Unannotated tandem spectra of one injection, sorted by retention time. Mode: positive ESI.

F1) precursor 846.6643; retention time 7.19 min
846.659 (23), 788.611 (100), 184.073 (10)

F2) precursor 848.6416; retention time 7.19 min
848.653 (90), 790.618 (100), 789.615 (12), 184.072 (16)

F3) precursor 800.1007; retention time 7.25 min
800.098 (59), 789.614 (100), 788.613 (99), 757.507 (10), 752.517 (13), 751.523 (16), 658.571 (35), 579.530 (12), 185.077 (13), 184.073 (100)

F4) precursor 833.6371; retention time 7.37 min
816.606 (36), 774.573 (13), 746.595 (100), 650.575 (6), 617.584 (29), 605.546 (24), 548.332 (7), 520.302 (7), 184.073 (16), 102.056 (5)

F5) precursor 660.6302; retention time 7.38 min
660.635 (100), 643.531 (30), 625.519 (24), 365.297 (2), 363.289 (17), 353.352 (8), 339.293 (3), 337.273 (16), 308.296 (9), 289.251 (3)

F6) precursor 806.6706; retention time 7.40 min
806.661 (20), 748.618 (100), 665.578 (4), 184.073 (12)

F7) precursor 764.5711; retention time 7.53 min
764.566 (100), 665.459 (1), 663.451 (22), 607.387 (6), 579.529 (2), 551.324 (3), 495.264 (2), 184.073 (1), 102.129 (20), 101.108 (2)

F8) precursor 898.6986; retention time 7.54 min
840.642 (100), 713.641 (11), 184.072 (7)

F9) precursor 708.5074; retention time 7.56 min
708.508 (100), 663.450 (49), 607.385 (24), 567.559 (20), 566.555 (3), 565.554 (2), 551.323 (14), 495.265 (10), 439.203 (2)

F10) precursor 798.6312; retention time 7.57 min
798.622 (100), 657.578 (44), 184.073 (11)

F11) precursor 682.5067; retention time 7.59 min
665.456 (100), 609.394 (25), 608.389 (5), 553.330 (13), 552.327 (7), 497.269 (8), 496.265 (6)

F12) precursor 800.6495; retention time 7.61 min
800.643 (100), 659.582 (12), 658.579 (1), 657.581 (1), 184.072 (13)

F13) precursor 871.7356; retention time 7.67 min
871.731 (23), 813.680 (100), 184.073 (13)

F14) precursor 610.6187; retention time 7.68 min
610.619 (29), 575.500 (22), 565.562 (100), 339.286 (9), 327.336 (8), 313.272 (5), 310.309 (12), 309.325 (6), 299.303 (6), 282.279 (9)

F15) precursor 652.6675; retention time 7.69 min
652.667 (100), 565.564 (13), 327.334 (1), 310.309 (1), 309.328 (1), 282.274 (1), 281.295 (1), 88.114 (17), 59.065 (1)

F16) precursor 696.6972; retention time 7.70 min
696.692 (100), 581.537 (68), 579.528 (6), 132.138 (83)

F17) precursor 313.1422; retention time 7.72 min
313.140 (63), 296.225 (20), 296.169 (4), 278.222 (4), 239.076 (8), 205.084 (29), 149.023 (100), 91.056 (71), 69.075 (3), 59.064 (4)

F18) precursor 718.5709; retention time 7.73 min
718.565 (100), 701.517 (4), 603.531 (18), 577.534 (13), 406.313 (2), 392.290 (7), 341.305 (4), 327.286 (10), 313.272 (5), 184.072 (4)

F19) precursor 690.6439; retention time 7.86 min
673.591 (6), 673.552 (14), 673.479 (12), 655.575 (100), 575.499 (51), 391.309 (4), 378.278 (3), 364.296 (3), 314.281 (6), 59.066 (9)

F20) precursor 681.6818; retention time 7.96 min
681.678 (100), 664.451 (73), 608.386 (15), 594.584 (9), 576.569 (11), 552.332 (10), 496.262 (6), 264.268 (3), 88.113 (18), 59.064 (5)

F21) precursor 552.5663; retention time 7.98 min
552.566 (100), 535.512 (2), 534.556 (36), 429.375 (2), 286.311 (6), 284.294 (6), 282.269 (2), 268.298 (21), 264.268 (8)

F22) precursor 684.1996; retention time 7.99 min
684.197 (100), 429.086 (26), 400.981 (2), 355.067 (11), 341.015 (17), 295.102 (1), 281.049 (3), 266.995 (2), 221.083 (4), 207.032 (2)

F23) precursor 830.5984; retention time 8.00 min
830.596 (100), 813.659 (1), 787.557 (8), 770.581 (1), 770.535 (10), 689.589 (2), 667.606 (1), 651.633 (1), 185.076 (1), 184.072 (6)

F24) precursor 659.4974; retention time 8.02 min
659.495 (100), 642.568 (8), 642.546 (2), 624.557 (12), 488.436 (2), 386.336 (7), 385.326 (5), 358.300 (7), 357.298 (6), 197.080 (2)

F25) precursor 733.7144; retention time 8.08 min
733.712 (100), 646.609 (9), 628.595 (24), 592.569 (19), 421.327 (11), 420.324 (10), 341.306 (8), 314.276 (15), 313.272 (17), 88.114 (22)

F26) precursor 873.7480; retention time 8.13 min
873.748 (19), 815.694 (100), 184.072 (13)

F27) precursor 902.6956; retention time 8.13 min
902.694 (100), 844.675 (47), 843.605 (1), 815.699 (20), 761.639 (3), 184.073 (12)

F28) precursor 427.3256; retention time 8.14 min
427.326 (100), 418.315 (33), 410.367 (3), 367.187 (4), 264.271 (8), 255.117 (3), 222.024 (4), 185.116 (4), 162.948 (14), 59.064 (4)

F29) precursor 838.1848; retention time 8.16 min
838.177 (34), 779.606 (27), 778.600 (100), 655.618 (16), 654.608 (68), 653.556 (3), 633.636 (3)

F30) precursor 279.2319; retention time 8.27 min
279.229 (11), 219.091 (10), 219.051 (23), 205.085 (13), 201.046 (58), 159.031 (37), 158.995 (50), 149.023 (100), 98.977 (72), 88.113 (39)

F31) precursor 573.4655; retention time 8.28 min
573.465 (100), 556.530 (43), 538.523 (66), 314.278 (24), 313.276 (26), 59.064 (28)

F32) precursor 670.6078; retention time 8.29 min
670.601 (100), 653.546 (5), 385.272 (55), 268.299 (3)

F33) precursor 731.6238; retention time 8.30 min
731.623 (100), 714.473 (1), 713.577 (1), 706.619 (2), 590.606 (2), 340.288 (2), 339.287 (1), 314.283 (1), 184.071 (4), 59.063 (10)

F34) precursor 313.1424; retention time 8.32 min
313.145 (82), 296.225 (7), 257.246 (5), 253.168 (6), 239.067 (12), 212.121 (5), 205.085 (38), 149.022 (100), 91.056 (83), 59.066 (5)

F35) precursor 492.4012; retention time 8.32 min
492.399 (71), 475.401 (6), 475.294 (38), 419.231 (24), 383.023 (5), 363.176 (26), 307.108 (10), 251.048 (6), 102.128 (100), 101.111 (7)

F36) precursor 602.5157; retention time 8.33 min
602.519 (100), 585.553 (8), 561.556 (1), 417.260 (5), 252.268 (1), 212.130 (1), 88.112 (24), 88.077 (1), 59.064 (2)

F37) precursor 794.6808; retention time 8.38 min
794.683 (100), 653.548 (12), 644.589 (2), 614.625 (6), 495.388 (2), 494.369 (2), 264.268 (9), 173.077 (3), 146.151 (3), 132.140 (8)

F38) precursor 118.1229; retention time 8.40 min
118.124 (97), 101.123 (12), 100.112 (6), 86.098 (100), 74.063 (4), 72.083 (19), 58.070 (16)

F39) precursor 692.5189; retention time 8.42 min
692.515 (22), 675.608 (4), 674.619 (4), 657.561 (7), 648.627 (4), 630.613 (19), 577.514 (100), 264.267 (6)

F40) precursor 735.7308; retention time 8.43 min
735.731 (100), 648.626 (13), 630.617 (29), 612.604 (3), 264.269 (5), 88.114 (33)

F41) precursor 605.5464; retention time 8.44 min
587.590 (43), 341.361 (9), 283.280 (9), 282.280 (14), 265.271 (82), 264.268 (100), 256.264 (7), 253.273 (7), 252.264 (9), 236.238 (9)

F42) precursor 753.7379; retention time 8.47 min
753.749 (100), 671.610 (60), 671.543 (16), 670.610 (5), 666.639 (5), 632.602 (9), 390.306 (5), 350.335 (5), 132.139 (98), 88.112 (5)

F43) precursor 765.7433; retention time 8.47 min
765.735 (100), 671.619 (5), 648.630 (3), 630.639 (3), 630.616 (6), 580.531 (34), 579.534 (4), 118.123 (61), 102.133 (3), 86.099 (3)

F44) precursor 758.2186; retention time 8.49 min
758.217 (100), 503.106 (12), 429.086 (10), 415.035 (5), 355.069 (5), 341.017 (6), 281.050 (15), 221.083 (3), 207.030 (1), 147.065 (1)

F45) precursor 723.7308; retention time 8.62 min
723.729 (100), 706.499 (3), 650.648 (2), 636.626 (5), 625.515 (2), 624.625 (3), 618.617 (13), 608.558 (3), 606.621 (1), 88.114 (16)

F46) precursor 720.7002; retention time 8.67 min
720.695 (100), 703.608 (3), 605.544 (68), 579.534 (20), 520.505 (2), 184.074 (6), 59.063 (7)

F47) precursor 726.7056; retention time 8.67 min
726.705 (100), 709.583 (4), 685.433 (15), 628.527 (4), 621.630 (5), 606.558 (5), 453.347 (3), 350.336 (7), 88.112 (14), 59.063 (9)

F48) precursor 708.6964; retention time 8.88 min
708.692 (100), 706.432 (1), 650.645 (3), 632.630 (13), 264.267 (3), 59.064 (32)

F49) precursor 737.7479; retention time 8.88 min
737.744 (100), 650.640 (13), 632.633 (30), 614.621 (2), 264.269 (6), 88.114 (38)

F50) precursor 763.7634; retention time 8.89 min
763.761 (100), 676.663 (7), 658.648 (14), 650.642 (3), 632.636 (5), 578.516 (4), 447.322 (4), 264.266 (4), 184.072 (7), 88.113 (15)

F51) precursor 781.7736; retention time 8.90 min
781.768 (95), 132.138 (100)

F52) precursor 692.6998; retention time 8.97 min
692.698 (100), 675.490 (3), 577.515 (53), 59.064 (9)

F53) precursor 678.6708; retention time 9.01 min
678.669 (100), 661.610 (23), 660.661 (52), 643.599 (12), 580.533 (2), 393.328 (4), 391.321 (6), 313.273 (5), 311.256 (4), 284.287 (3)

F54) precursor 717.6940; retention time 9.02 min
717.692 (100), 700.614 (2), 700.595 (2), 699.678 (3), 687.670 (12), 602.522 (3), 430.365 (3), 379.364 (2), 350.339 (10), 184.073 (2)

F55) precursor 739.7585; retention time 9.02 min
739.761 (100), 704.580 (1), 676.666 (1), 652.660 (20), 634.644 (9), 284.291 (1), 88.113 (23)

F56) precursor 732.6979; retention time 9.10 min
732.692 (100), 715.614 (1), 645.596 (1), 601.508 (2), 599.499 (2), 575.500 (2), 573.482 (2), 272.918 (2), 184.072 (21), 88.114 (11)

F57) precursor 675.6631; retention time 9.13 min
675.661 (13), 658.637 (5), 640.624 (100), 360.350 (44)

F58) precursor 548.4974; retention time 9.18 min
531.486 (21), 531.407 (14), 475.414 (100), 468.387 (6), 419.348 (77), 167.067 (17), 149.058 (39), 107.051 (11)

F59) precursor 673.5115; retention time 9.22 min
656.619 (4), 638.611 (100), 358.337 (12)

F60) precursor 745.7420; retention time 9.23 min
630.549 (6), 604.529 (3), 88.113 (100), 88.078 (18)

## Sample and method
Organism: Homo sapiens
Genotype: ACADM knockdown (shACADM4)
Strain: GSC 8-11
Material: cultured cells
Project: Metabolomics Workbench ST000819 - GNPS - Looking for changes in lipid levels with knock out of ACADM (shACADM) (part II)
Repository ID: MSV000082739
